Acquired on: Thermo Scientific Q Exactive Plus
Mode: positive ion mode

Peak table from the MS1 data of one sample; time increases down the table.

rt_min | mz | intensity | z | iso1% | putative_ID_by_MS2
12.95 | 385.3417 | 4.6e6 | 1 | 20 | C22H44N2O3 [M+H]+
13.00 | 357.2783 | 7.2e6 | 1 | 26 |
13.00 | 674.5036 | 5.5e6 | 1 | 36 |
13.02 | 586.4150 | 5.7e6 | 1 | 35 |
13.03 | 419.3514 | 4.4e6 | 1 | 29 | C27H47O3+
13.06 | 478.2920 | 7.1e6 | 1 | 26 |
13.08 | 411.3574 | 5.1e6 | 1 | 24 |
13.10 | 520.3385 | 2.7e7 | 1 | 30 | LPC 18:2, C26H50NO7P [M+H]+
13.11 | 357.2781 | 3.0e8 | 1 | 27 |
13.11 | 785.5903 | 1.7e8 | 1 | 56 | C48H81O8+
13.11 | 375.2886 | 3.7e7 | 1 | 26 |
13.11 | 807.5725 | 2.2e7 | 1 | 49 |
13.11 | 339.2678 | 1.1e7 | 1 | 27 |
13.11 | 410.3256 | 7.3e6 | 1 | 36 |
13.11 | 415.2805 | 4.7e6 | 1 | 28 |
13.11 | 839.5096 | 4.6e6 | 1 | 58 |
13.12 | 400.3415 | 8.7e6 | 1 | 23 | C23H46NO4+
13.12 | 373.2732 | 6.8e6 | 1 | 26 |
13.12 | 408.3101 | 6.6e6 | 1 | 27 |
13.15 | 354.2846 | 4.5e6 | 1 | 19 | C17H40NO6+
13.16 | 113.9635 | 5.9e6 | - | - |
13.17 | 200.2006 | 1.2e7 | 1 | 13 |
13.19 | 297.2323 | 4.5e6 | 1 | 21 | N-(1-Methylheptyl)-N'-phenyl-1,4-benzenediamine, C20H28N2 [M+H]+
13.20 | 383.3303 | 5.7e6 | 1 | 28 |
13.20 | 401.3409 | 4.4e6 | 1 | 26 |
13.29 | 454.2920 | 2.2e7 | 1 | 23 |
13.31 | 110.0199 | 1.7e7 | - | - |
13.32 | 644.4567 | 5.6e6 | 1 | 32 |
13.33 | 496.3387 | 4.7e7 | 1 | 28 |
13.33 | 518.3205 | 5.0e6 | 1 | 24 | LPC 16:0, C24H50NO7P [M+Na]+
13.36 | 638.1857 | 5.7e6 | 1 | 33 |
13.45 | 594.1593 | 1.2e7 | 1 | 32 |
13.48 | 322.2583 | 5.7e6 | 1 | 15 | C16H36NO5+
13.49 | 428.3728 | 5.4e6 | 1 | 28 |
13.50 | 366.2846 | 1.2e7 | 1 | 19 |
13.50 | 258.2425 | 1.0e7 | 1 | 16 | C15H32NO2+
13.50 | 410.3106 | 8.3e6 | 1 | 22 |
13.50 | 704.5139 | 5.5e6 | 1 | 39 |
13.52 | 660.4879 | 1.4e7 | 1 | 35 |
13.52 | 454.3368 | 5.2e6 | 1 | 24 | C22H48NO8+
13.53 | 616.4620 | 2.6e7 | 1 | 34 |
13.54 | 572.4358 | 5.7e7 | 1 | 32 |
13.57 | 528.4093 | 1.0e8 | 1 | 28 |
13.57 | 533.3647 | 5.3e6 | 1 | 34 |
13.57 | 511.3831 | 5.2e6 | - | - |
13.58 | 484.3833 | 1.6e8 | 1 | 28 |
13.58 | 489.3387 | 8.8e6 | 1 | 29 |
13.58 | 467.3569 | 8.7e6 | - | - | C24H51O8+
13.58 | 702.4982 | 6.2e6 | 1 | 40 |
13.58 | 281.2471 | 4.4e6 | 1 | 24 | C18H33O2+
13.60 | 396.3312 | 3.1e8 | 1 | 21 |
13.60 | 440.3573 | 2.8e8 | 1 | 24 |
13.60 | 352.3052 | 1.5e8 | 1 | 20 |
13.60 | 335.2786 | 5.0e7 | 1 | 18 |
13.60 | 401.2866 | 4.5e7 | 1 | 23 |
13.60 | 379.3046 | 3.7e7 | 1 | 20 |
13.60 | 308.2790 | 3.2e7 | 1 | 18 |
13.60 | 445.3126 | 2.3e7 | 1 | 28 |
13.60 | 423.3308 | 1.9e7 | 1 | 23 |
13.60 | 357.2605 | 1.8e7 | 1 | 20 |
13.60 | 291.2525 | 1.7e7 | 1 | 17 |
13.60 | 313.2343 | 8.6e6 | 1 | 21 |
13.62 | 434.3211 | 5.7e6 | 2 | 52 |
13.63 | 98.5118 | 7.0e6 | - | - |
13.65 | 356.2791 | 1.5e7 | 1 | 22 |
13.65 | 400.3053 | 1.1e7 | 1 | 23 |
13.65 | 444.3313 | 4.6e6 | 1 | 28 |
13.66 | 762.5560 | 8.2e6 | 1 | 42 |
13.69 | 718.5297 | 1.4e7 | 1 | 38 |
13.71 | 674.5035 | 3.1e7 | 1 | 37 |
13.74 | 630.4775 | 6.3e7 | 1 | 35 |
13.77 | 586.4514 | 1.1e8 | 1 | 33 |
13.77 | 591.4068 | 5.7e6 | 1 | 31 |
13.77 | 569.4251 | 5.0e6 | 1 | 32 |
13.79 | 542.4249 | 2.4e8 | 1 | 31 |
13.79 | 547.3802 | 1.0e7 | 1 | 32 |
13.81 | 525.3984 | 8.4e6 | 1 | 28 | C27H57O9+
13.81 | 434.3210 | 4.2e6 | 2 | 48 |
13.83 | 498.3986 | 3.2e8 | 1 | 27 |
13.83 | 503.3538 | 1.8e7 | 1 | 29 |
13.83 | 481.3723 | 1.7e7 | 1 | 25 |
13.83 | 628.4612 | 5.2e6 | 1 | 30 |
13.84 | 380.2997 | 9.1e6 | 1 | 20 |
13.84 | 385.2551 | 4.4e6 | 1 | 25 |
13.86 | 454.3726 | 4.3e8 | 1 | 26 |
13.86 | 459.3279 | 3.4e7 | 1 | 25 |
13.86 | 437.3462 | 2.7e7 | 1 | 24 |
13.86 | 584.4354 | 9.5e6 | 1 | 31 | C29H62NO10+
13.86 | 424.3258 | 8.2e6 | 1 | 22 |
13.86 | 468.3518 | 5.6e6 | 1 | 27 |
13.86 | 762.5550 | 5.5e6 | 1 | 45 |
13.86 | 760.5395 | 4.6e6 | 1 | 44 |
13.87 | 718.5294 | 1.3e7 | 1 | 42 | C35H76NO13+
13.88 | 410.3468 | 2.9e8 | 1 | 23 |
13.88 | 415.3021 | 4.2e7 | 1 | 24 |
13.88 | 393.3202 | 2.8e7 | 1 | 22 |
13.90 | 366.3208 | 1.1e8 | 1 | 21 |
13.90 | 349.2943 | 3.1e7 | 1 | 20 |
13.90 | 674.5033 | 2.3e7 | 1 | 36 |
13.90 | 540.4093 | 1.6e7 | 1 | 32 |
13.90 | 371.2761 | 1.4e7 | 1 | 21 |
13.91 | 630.4772 | 4.3e7 | 1 | 36 |
13.92 | 496.3831 | 3.0e7 | 1 | 28 |
13.92 | 322.2946 | 2.2e7 | 1 | 19 | C17H40NO4+
13.92 | 305.2681 | 1.3e7 | 1 | 16 | C17H37O4+
13.92 | 327.2500 | 5.0e6 | - | - |
13.94 | 283.2625 | 1.6e8 | 1 | 20 |
13.94 | 586.4509 | 8.1e7 | 1 | 33 |
13.94 | 265.2521 | 2.5e7 | 1 | 17 | C18H33O+
13.94 | 471.3456 | 2.0e7 | 1 | 32 | C30H47O4+
13.94 | 591.4063 | 7.6e6 | 1 | 33 |
13.95 | 542.4246 | 1.3e8 | 1 | 30 |
13.95 | 359.2936 | 2.0e7 | 1 | 27 | Lithocholic acid, C24H40O3 [M+H-H2O]+
13.95 | 547.3798 | 9.1e6 | 1 | 28 |
13.96 | 452.3570 | 3.3e7 | 1 | 24 |
13.98 | 498.3986 | 1.8e8 | 1 | 28 |
13.98 | 503.3540 | 1.2e7 | 1 | 28 |
13.98 | 463.3416 | 7.0e6 | 2 | 53 |
13.98 | 481.3722 | 6.5e6 | 1 | 29 |
13.99 | 454.3727 | 2.7e8 | 1 | 26 | C23H52NO7+
13.99 | 459.3280 | 3.5e7 | 1 | 26 |
13.99 | 437.3463 | 1.5e7 | 1 | 21 |
14.00 | 410.3467 | 3.2e8 | 1 | 23 | C21H48NO6+
14.00 | 366.3207 | 1.0e8 | 1 | 21 |
14.00 | 415.3020 | 5.0e7 | 1 | 23 | C21H44NaO6+
14.00 | 408.3312 | 3.4e7 | 1 | 24 |
14.00 | 349.2942 | 3.0e7 | 1 | 22 |
14.00 | 393.3201 | 2.9e7 | 1 | 23 |
14.00 | 322.2946 | 1.9e7 | 1 | 19 |
14.00 | 371.2761 | 1.6e7 | 1 | 21 |
14.00 | 305.2681 | 1.4e7 | 1 | 20 |
14.00 | 441.3287 | 1.3e7 | 2 | 43 |
14.00 | 327.2500 | 6.3e6 | 1 | 15 |
14.00 | 688.5188 | 5.6e6 | 1 | 35 |
14.00 | 413.2864 | 5.0e6 | 1 | 22 |
14.01 | 644.4929 | 8.7e6 | 1 | 32 |
14.01 | 512.3780 | 5.8e6 | 1 | 26 |
14.03 | 324.2892 | 3.4e7 | 1 | 19 | C20H38NO2+
14.03 | 364.3051 | 9.3e6 | 1 | 20 | C19H42NO5+
14.03 | 820.5971 | 5.8e6 | 1 | 46 |
14.05 | 776.5712 | 1.2e7 | 1 | 41 | C38H82NO14+
14.05 | 468.3523 | 6.6e6 | 1 | 25 |
14.08 | 732.5451 | 2.2e7 | 1 | 42 |
14.08 | 600.4670 | 1.5e7 | 1 | 34 |
14.08 | 299.2577 | 1.4e7 | 1 | 21 | C18H35O3+
14.08 | 424.3261 | 8.6e6 | 1 | 23 |
14.08 | 321.2396 | 5.0e6 | 1 | 17 |
14.12 | 688.5193 | 4.1e7 | 1 | 38 |
14.12 | 556.4410 | 3.0e7 | 1 | 32 |
14.12 | 110.0198 | 6.0e6 | - | - |
14.15 | 644.4931 | 8.4e7 | 1 | 36 |
14.15 | 649.4483 | 5.0e6 | 1 | 32 |
14.17 | 600.4668 | 1.5e8 | 1 | 33 |
14.17 | 605.4221 | 8.2e6 | 1 | 34 |
14.21 | 556.4407 | 2.2e8 | 1 | 31 | C28H62NO9+
14.21 | 561.3960 | 1.2e7 | 1 | 30 |
14.21 | 539.4142 | 5.0e6 | 1 | 30 |
14.22 | 642.4773 | 6.9e6 | 1 | 35 |
14.24 | 512.4146 | 3.6e8 | 1 | 29 |
14.24 | 517.3700 | 1.9e7 | 1 | 33 |
14.24 | 495.3882 | 8.8e6 | 1 | 32 |
14.24 | 462.3523 | 5.0e6 | 1 | 20 |
14.25 | 598.4513 | 1.2e7 | 1 | 31 |
14.25 | 732.5452 | 5.7e6 | 1 | 46 |
14.26 | 468.3887 | 3.6e8 | 1 | 27 |
14.26 | 451.3623 | 1.4e7 | 1 | 26 |
14.28 | 473.3439 | 4.1e7 | 1 | 26 |
14.28 | 688.5192 | 9.7e6 | 1 | 37 |
14.29 | 554.4252 | 1.9e7 | 1 | 32 |
14.29 | 644.4929 | 1.8e7 | 1 | 36 |
14.29 | 110.0199 | 4.8e6 | - | - |
14.30 | 424.3624 | 2.3e8 | 1 | 25 |
14.30 | 429.3178 | 3.8e7 | 1 | 24 |
14.30 | 407.3360 | 1.7e7 | 1 | 25 |
14.30 | 452.3936 | 4.3e6 | 1 | 23 |
14.32 | 600.4668 | 3.0e7 | 1 | 32 |
14.32 | 510.3989 | 2.8e7 | 1 | 29 |
14.33 | 380.3365 | 5.9e7 | 1 | 22 |
14.33 | 556.4409 | 5.0e7 | 1 | 32 | C28H62NO9+
14.33 | 363.3099 | 1.4e7 | 1 | 21 |
14.33 | 385.2918 | 1.1e7 | 1 | 21 |
14.36 | 512.4147 | 6.6e7 | 1 | 28 |
14.36 | 466.3731 | 3.0e7 | 1 | 27 |
14.36 | 517.3700 | 6.0e6 | 1 | 29 | C26H54NaO8+
14.36 | 470.3498 | 5.0e6 | 2 | 44 |
14.37 | 468.3886 | 9.8e7 | 1 | 27 |
14.37 | 336.3103 | 6.9e6 | 1 | 22 | C18H42NO4+
14.37 | 319.2839 | 5.7e6 | 1 | 20 | C18H39O4+
14.38 | 473.3440 | 1.3e7 | 1 | 25 |
14.38 | 300.2893 | 1.1e7 | 1 | 19 | Palmitoylethanolamide, C18H37NO2 [M+H]+
14.38 | 448.3369 | 6.9e6 | 2 | 48 |
14.38 | 702.5349 | 4.7e6 | 1 | 42 |
14.39 | 422.3470 | 2.5e7 | 1 | 24 |
14.39 | 526.3938 | 5.5e6 | 1 | 25 |
14.42 | 482.3681 | 7.9e6 | 1 | 25 |
14.43 | 378.3211 | 6.1e6 | 1 | 21 | C20H44NO5+
14.46 | 438.3422 | 7.3e6 | 1 | 23 |
14.47 | 746.5614 | 7.2e6 | 1 | 41 |
14.47 | 398.2324 | 6.2e6 | 1 | 26 |
14.51 | 702.5352 | 1.5e7 | 1 | 40 |
14.54 | 658.5091 | 2.2e7 | 1 | 37 |
14.55 | 326.3052 | 1.3e7 | 1 | 22 |
14.58 | 614.4828 | 3.8e7 | 1 | 35 |
14.59 | 548.2996 | 8.8e6 | 1 | 38 |
14.59 | 491.3733 | 7.1e6 | 2 | 53 |
14.61 | 570.4567 | 6.9e7 | 1 | 32 | C29H64NO9+
14.65 | 526.4302 | 8.5e7 | 1 | 30 |
14.65 | 531.3855 | 7.8e6 | 1 | 28 |
14.66 | 568.4410 | 5.3e6 | 1 | 33 |
14.67 | 482.4044 | 8.0e7 | 1 | 28 |
14.67 | 487.3596 | 1.1e7 | 1 | 26 |
14.70 | 438.3784 | 5.3e7 | 1 | 26 |
14.70 | 443.3337 | 1.1e7 | 1 | 26 |
14.70 | 524.4148 | 8.0e6 | 1 | 34 |
14.73 | 480.3887 | 7.8e6 | 1 | 27 |
14.75 | 394.3522 | 8.5e6 | 1 | 22 |
14.92 | 520.3941 | 4.7e6 | 2 | 55 |
14.96 | 628.4983 | 5.9e6 | 1 | 35 |
15.00 | 584.4724 | 1.1e7 | 1 | 34 |
15.03 | 505.3707 | 5.5e6 | 2 | 52 |
15.04 | 540.4463 | 1.6e7 | 1 | 30 |
15.07 | 496.4202 | 1.2e7 | 1 | 28 |
15.12 | 452.3943 | 4.8e6 | 1 | 26 |
18.06 | 226.9515 | 1.2e7 | - | - |
18.07 | 144.9821 | 7.4e6 | 1 | 4 |
18.07 | 118.0861 | 7.2e6 | 1 | 4 |
18.08 | 98.5119 | 3.8e7 | - | - |
18.08 | 182.9850 | 1.0e7 | 1 | 5 |
18.08 | 141.9585 | 5.2e6 | 1 | 2 |
18.08 | 163.9904 | 4.7e6 | - | - |
18.10 | 110.0199 | 4.1e7 | - | - |
18.10 | 111.0201 | 3.5e7 | - | - |
18.10 | 112.0178 | 1.4e7 | - | - |
18.10 | 113.9635 | 1.3e7 | - | - |
18.10 | 99.5121 | 1.3e7 | - | - |
18.10 | 154.9901 | 1.1e7 | 1 | 1 |
18.10 | 139.9877 | 1.1e7 | 1 | 4 |
18.10 | 89.5066 | 8.5e6 | - | - |
18.10 | 98.0135 | 5.0e6 | - | - |
18.10 | 100.5099 | 4.6e6 | - | - |
18.10 | 109.5215 | 4.5e6 | - | - |
18.15 | 98.5119 | 2.3e7 | - | - |
18.48 | 98.5119 | 5.2e6 | - | - |
18.55 | 98.5119 | 4.3e6 | - | - |
